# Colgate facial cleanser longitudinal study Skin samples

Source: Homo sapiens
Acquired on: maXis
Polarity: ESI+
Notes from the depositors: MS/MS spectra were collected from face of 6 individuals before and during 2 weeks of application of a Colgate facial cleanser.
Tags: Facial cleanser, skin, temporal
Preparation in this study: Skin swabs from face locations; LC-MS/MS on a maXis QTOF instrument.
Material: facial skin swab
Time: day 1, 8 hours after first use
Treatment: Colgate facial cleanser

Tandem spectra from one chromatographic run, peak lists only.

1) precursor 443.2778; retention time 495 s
Small peaks (<10%) | 111.113; 157.089; 177.182; 189.172; 191.082; 225.039; 322.264; 427.351
Mid-size peaks (10-30%) | 441.377
Big peaks (>30%) | 443.275

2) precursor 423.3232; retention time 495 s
Mid-size peaks (10-30%) | 121.101; 123.044; 167.036; 231.206; 246.240; 406.357; 407.337; 421.229; 421.334
Big peaks (>30%) | 423.318

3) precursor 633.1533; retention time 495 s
Mid-size peaks (10-30%) | 113.131; 323.140; 347.145; 356.069; 357.074; 447.119; 631.410; 631.483
Big peaks (>30%) | 373.100; 633.148

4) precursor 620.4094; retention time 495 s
Small peaks (<10%) | 195.103; 227.925; 401.273; 449.321
Mid-size peaks (10-30%) | 246.922; 274.927; 540.009; 617.429; 617.468
Big peaks (>30%) | 620.408

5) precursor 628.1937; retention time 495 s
Mid-size peaks (10-30%) | 247.161; 281.049; 625.425
Big peaks (>30%) | 223.066; 297.084; 355.069; 371.100; 372.100; 373.083; 445.129

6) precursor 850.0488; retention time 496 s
Small peaks (<10%) | 221.098; 290.929; 456.229; 847.558
Mid-size peaks (10-30%) | 319.933; 431.951; 675.977; 809.005
Big peaks (>30%) | 808.004; 850.046

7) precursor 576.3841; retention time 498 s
Mid-size peaks (10-30%) | 89.058; 179.136; 184.219; 188.102; 216.076; 233.159; 574.365; 574.641
Big peaks (>30%) | 573.419; 576.386

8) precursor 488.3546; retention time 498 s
Mid-size peaks (10-30%) | 93.069; 94.072; 97.099; 99.078; 171.059; 173.130; 177.161; 214.088; 322.327
Big peaks (>30%) | 488.350

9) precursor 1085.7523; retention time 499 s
Small peaks (<10%) | 228.091; 251.121; 265.139; 537.381; 559.348; 695.324; 697.456; 903.543; 1083.707
Big peaks (>30%) | 1085.755

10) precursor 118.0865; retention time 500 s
Small peaks (<10%) | 118.296
Mid-size peaks (10-30%) | 118.121
Big peaks (>30%) | 117.979; 118.085

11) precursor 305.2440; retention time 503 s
Small peaks (<10%) | 140.034; 193.160; 242.848; 287.199; 303.151
Mid-size peaks (10-30%) | 162.909; 239.997
Big peaks (>30%) | 305.243

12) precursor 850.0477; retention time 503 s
Small peaks (<10%) | 185.117; 457.283; 469.294; 470.284; 583.970; 847.575
Mid-size peaks (10-30%) | 675.972; 809.003
Big peaks (>30%) | 807.998; 850.048

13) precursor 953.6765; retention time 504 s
Small peaks (<10%) | 473.285; 489.360; 513.341; 951.605
Mid-size peaks (10-30%) | 234.130; 249.978; 461.307; 520.367; 712.508
Big peaks (>30%) | 953.684

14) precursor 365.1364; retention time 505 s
Small peaks (<10%) | 167.108; 237.105; 243.097; 252.042; 305.129; 319.307; 324.146; 349.232
Mid-size peaks (10-30%) | 363.218
Big peaks (>30%) | 365.135

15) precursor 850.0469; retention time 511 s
Small peaks (<10%) | 195.103; 267.010; 299.925; 543.960; 563.966; 675.977; 805.265
Big peaks (>30%) | 808.002; 809.000; 850.041

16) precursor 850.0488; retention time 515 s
Small peaks (<10%) | 133.082; 217.973; 320.911; 451.937; 563.970; 696.003
Mid-size peaks (10-30%) | 675.984; 809.006; 850.045
Big peaks (>30%) | 808.005

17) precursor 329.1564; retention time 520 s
Small peaks (<10%) | 165.163; 208.129; 256.124; 265.254; 327.148
Mid-size peaks (10-30%) | 198.079; 221.117; 310.171; 327.350
Big peaks (>30%) | 329.156

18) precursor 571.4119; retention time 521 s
Mid-size peaks (10-30%) | 81.027; 175.132; 176.137; 233.172; 371.240; 429.284
Big peaks (>30%) | 115.110; 117.091; 173.154; 231.197

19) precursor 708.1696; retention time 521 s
Small peaks (<10%) | 161.135; 175.135; 177.116; 247.133; 301.064; 403.198; 431.076
Mid-size peaks (10-30%) | 283.151; 365.135
Big peaks (>30%) | 708.167

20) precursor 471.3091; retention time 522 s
Mid-size peaks (10-30%) | 111.042; 161.129; 172.118; 221.157; 251.159; 269.246; 313.124; 316.153; 469.380
Big peaks (>30%) | 471.307

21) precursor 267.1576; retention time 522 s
Mid-size peaks (10-30%) | 123.079; 147.116; 169.047; 174.097; 231.136; 248.252; 249.154; 249.173; 264.935
Big peaks (>30%) | 267.155

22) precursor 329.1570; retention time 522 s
Small peaks (<10%) | 327.077
Mid-size peaks (10-30%) | 165.167; 171.116; 184.077; 270.272; 285.160; 311.180; 327.162; 327.224
Big peaks (>30%) | 329.158

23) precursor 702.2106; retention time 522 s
Mid-size peaks (10-30%) | 299.065; 359.032; 360.031; 372.102; 429.086; 446.119
Big peaks (>30%) | 223.064; 355.072; 371.102; 445.121

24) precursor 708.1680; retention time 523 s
Mid-size peaks (10-30%) | 117.089; 301.062; 361.018; 366.127; 369.206; 401.264; 446.123; 705.490
Big peaks (>30%) | 365.135; 708.168

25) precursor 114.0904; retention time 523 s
Mid-size peaks (10-30%) | 86.062
Big peaks (>30%) | 114.092

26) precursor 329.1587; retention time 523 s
Mid-size peaks (10-30%) | 98.982; 125.095; 149.092; 204.185; 237.113; 271.095; 281.141; 286.277; 327.143
Big peaks (>30%) | 329.156

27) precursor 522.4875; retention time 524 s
Mid-size peaks (10-30%) | 101.070; 125.061; 151.079; 180.956; 211.132; 237.156; 277.208; 281.271
Big peaks (>30%) | 280.267; 522.494

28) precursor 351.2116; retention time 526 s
Mid-size peaks (10-30%) | 95.085; 100.106; 187.082; 235.134; 240.089; 251.168; 279.174; 279.253
Big peaks (>30%) | 349.199; 351.216

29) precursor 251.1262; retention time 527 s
Mid-size peaks (10-30%) | 121.103; 206.152
Big peaks (>30%) | 95.050; 135.077; 191.183

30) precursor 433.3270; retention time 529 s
Small peaks (<10%) | 221.113; 310.287
Mid-size peaks (10-30%) | 98.980; 151.144; 165.058; 171.142; 199.015; 213.002; 431.342
Big peaks (>30%) | 433.330

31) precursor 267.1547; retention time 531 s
Mid-size peaks (10-30%) | 249.141
Big peaks (>30%) | 132.088; 209.083; 265.108; 265.142; 265.246

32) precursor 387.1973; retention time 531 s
Mid-size peaks (10-30%) | 86.106; 131.072; 223.066; 245.210; 339.335; 343.193; 385.225; 385.259; 385.298
Big peaks (>30%) | 387.194

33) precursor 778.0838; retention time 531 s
Mid-size peaks (10-30%) | 243.937; 277.139; 301.183; 373.102; 447.305; 459.214; 541.966; 778.078
Big peaks (>30%) | 503.332; 693.985

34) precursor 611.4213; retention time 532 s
Small peaks (<10%) | 115.110; 117.090; 172.009; 249.219; 564.347; 608.459; 609.376
Mid-size peaks (10-30%) | 173.152; 355.074
Big peaks (>30%) | 611.421

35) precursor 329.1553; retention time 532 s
Small peaks (<10%) | 137.057; 197.075; 256.118; 271.216; 279.226; 286.289; 293.144; 297.236
Mid-size peaks (10-30%) | 255.118
Big peaks (>30%) | 329.154

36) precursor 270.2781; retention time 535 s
Big peaks (>30%) | 123.115; 125.098; 135.124; 181.079; 211.124; 213.125; 228.233; 240.236; 243.198

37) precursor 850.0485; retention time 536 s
Small peaks (<10%) | 299.932; 319.936; 431.946; 543.963; 563.973
Mid-size peaks (10-30%) | 675.979; 809.002
Big peaks (>30%) | 808.001; 850.049

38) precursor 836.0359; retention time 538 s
Mid-size peaks (10-30%) | 204.128; 209.121; 233.170; 289.225; 554.030; 809.012
Big peaks (>30%) | 236.963; 675.962; 807.993; 836.030

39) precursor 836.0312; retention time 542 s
Mid-size peaks (10-30%) | 139.074; 271.160; 319.937; 429.947; 458.939; 523.942; 808.123
Big peaks (>30%) | 807.978; 808.021; 836.043

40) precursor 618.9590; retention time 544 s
Mid-size peaks (10-30%) | 115.071; 274.939; 291.223; 332.943; 349.244
Big peaks (>30%) | 115.109; 117.089; 173.150; 175.130; 233.174

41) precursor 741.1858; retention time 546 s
Mid-size peaks (10-30%) | 239.094; 281.048; 300.060; 301.059; 430.086; 504.114
Big peaks (>30%) | 299.063; 359.029; 429.090; 503.103

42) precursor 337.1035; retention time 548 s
Mid-size peaks (10-30%) | 171.120; 238.211; 243.176; 259.206; 261.181; 319.261; 321.270; 335.181; 335.282
Big peaks (>30%) | 337.106

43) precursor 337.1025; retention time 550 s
Big peaks (>30%) | 100.074; 153.083; 187.113; 215.184; 237.182; 247.226; 266.179; 335.179; 335.241; 337.101

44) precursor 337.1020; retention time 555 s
Mid-size peaks (10-30%) | 245.194; 303.295
Big peaks (>30%) | 111.114; 123.118; 165.091; 171.144; 197.112; 335.180; 335.217; 337.101

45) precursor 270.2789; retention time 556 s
Big peaks (>30%) | 113.060; 123.076; 141.089; 171.129; 189.093; 195.109; 230.144; 251.203; 251.227; 253.179

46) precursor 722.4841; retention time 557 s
Mid-size peaks (10-30%) | 383.146; 496.281; 552.338
Big peaks (>30%) | 327.082; 439.210; 495.271; 551.335; 607.406; 663.459; 664.466

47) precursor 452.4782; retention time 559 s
Small peaks (<10%) | 98.092; 291.227; 327.214; 329.172; 333.064
Mid-size peaks (10-30%) | 121.101; 155.108; 170.087; 256.258
Big peaks (>30%) | 452.480

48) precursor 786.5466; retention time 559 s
Mid-size peaks (10-30%) | 123.092; 125.090; 439.200; 495.238; 495.264; 551.332; 607.372
Big peaks (>30%) | 124.086; 663.456; 664.450

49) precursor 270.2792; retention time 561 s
Big peaks (>30%) | 137.096; 149.130; 188.083; 233.146; 252.204; 253.192; 254.176

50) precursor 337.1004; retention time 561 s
Big peaks (>30%) | 100.942; 114.095; 123.095; 184.173; 199.101; 294.118; 303.163; 319.227; 321.236; 332.346

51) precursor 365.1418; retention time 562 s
Mid-size peaks (10-30%) | 111.077; 134.102; 135.073; 177.128; 203.100; 251.046; 345.162; 348.265; 349.220
Big peaks (>30%) | 365.138

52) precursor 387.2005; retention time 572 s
Big peaks (>30%) | 93.026; 135.123; 139.016; 159.087; 223.068; 228.165; 338.394; 339.348; 368.207; 385.254

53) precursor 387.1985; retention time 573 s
Mid-size peaks (10-30%) | 97.065; 167.049; 174.991; 211.156; 223.032; 265.032; 351.196
Big peaks (>30%) | 225.036; 341.206; 387.195

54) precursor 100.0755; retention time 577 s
Small peaks (<10%) | 99.075
Mid-size peaks (10-30%) | 100.109
Big peaks (>30%) | 100.074

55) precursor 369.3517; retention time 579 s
Small peaks (<10%) | 181.092; 201.170; 356.068; 367.163
Mid-size peaks (10-30%) | 135.118; 161.141; 217.203; 227.142; 247.231
Big peaks (>30%) | 369.355

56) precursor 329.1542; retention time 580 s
Small peaks (<10%) | 239.141; 281.900
Mid-size peaks (10-30%) | 113.062; 191.148; 207.177; 244.126; 247.163; 292.193; 293.131
Big peaks (>30%) | 329.158

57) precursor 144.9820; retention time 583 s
Mid-size peaks (10-30%) | 122.968
Big peaks (>30%) | 121.966; 144.979

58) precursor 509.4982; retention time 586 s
Mid-size peaks (10-30%) | 227.224; 271.267; 283.284; 299.296; 310.312
Big peaks (>30%) | 226.215; 244.233; 254.244; 282.273; 509.502

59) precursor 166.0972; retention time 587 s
Mid-size peaks (10-30%) | 166.124
Big peaks (>30%) | 166.093

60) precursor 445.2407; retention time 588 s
Mid-size peaks (10-30%) | 189.006; 305.089; 307.223; 359.026; 360.023; 419.970; 443.330; 443.364
Big peaks (>30%) | 443.231; 445.247

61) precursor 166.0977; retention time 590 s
Mid-size peaks (10-30%) | 107.081; 124.084
Big peaks (>30%) | 166.102

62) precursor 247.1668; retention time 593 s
Small peaks (<10%) | 165.115
Mid-size peaks (10-30%) | 80.948; 189.114
Big peaks (>30%) | 124.075; 124.095; 247.169

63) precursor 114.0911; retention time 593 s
Big peaks (>30%) | 113.071; 114.093

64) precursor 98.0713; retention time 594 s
Small peaks (<10%) | 80.938
Big peaks (>30%) | 98.071

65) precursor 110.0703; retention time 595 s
Small peaks (<10%) | 100.944
Big peaks (>30%) | 110.070

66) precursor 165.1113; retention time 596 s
Big peaks (>30%) | 107.041; 124.092; 125.086; 148.086

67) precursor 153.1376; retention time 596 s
Small peaks (<10%) | 152.113
Mid-size peaks (10-30%) | 153.104
Big peaks (>30%) | 153.140

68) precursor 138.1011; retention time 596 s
Mid-size peaks (10-30%) | 137.057; 137.103
Big peaks (>30%) | 138.103

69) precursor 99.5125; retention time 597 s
Mid-size peaks (10-30%) | 90.945
Big peaks (>30%) | 92.948; 94.943; 97.010; 98.010

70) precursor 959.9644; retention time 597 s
Small peaks (<10%) | 151.036; 293.874; 305.003; 400.838; 404.056; 497.745; 504.106; 539.385; 837.624
Big peaks (>30%) | 959.970

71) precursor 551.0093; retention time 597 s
Mid-size peaks (10-30%) | 183.947
Big peaks (>30%) | 95.007; 115.962; 117.958; 151.981; 168.939; 229.925; 231.917; 248.907; 526.995

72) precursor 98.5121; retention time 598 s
Small peaks (<10%) | 96.121
Mid-size peaks (10-30%) | 90.946
Big peaks (>30%) | 87.005; 88.004; 92.946; 94.956; 97.011

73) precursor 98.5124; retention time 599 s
Mid-size peaks (10-30%) | 90.947; 96.009
Big peaks (>30%) | 87.004

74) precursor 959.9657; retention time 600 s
Small peaks (<10%) | 247.073; 278.896; 379.076; 399.071; 425.239; 571.095; 573.947; 651.000; 957.987
Big peaks (>30%) | 959.970
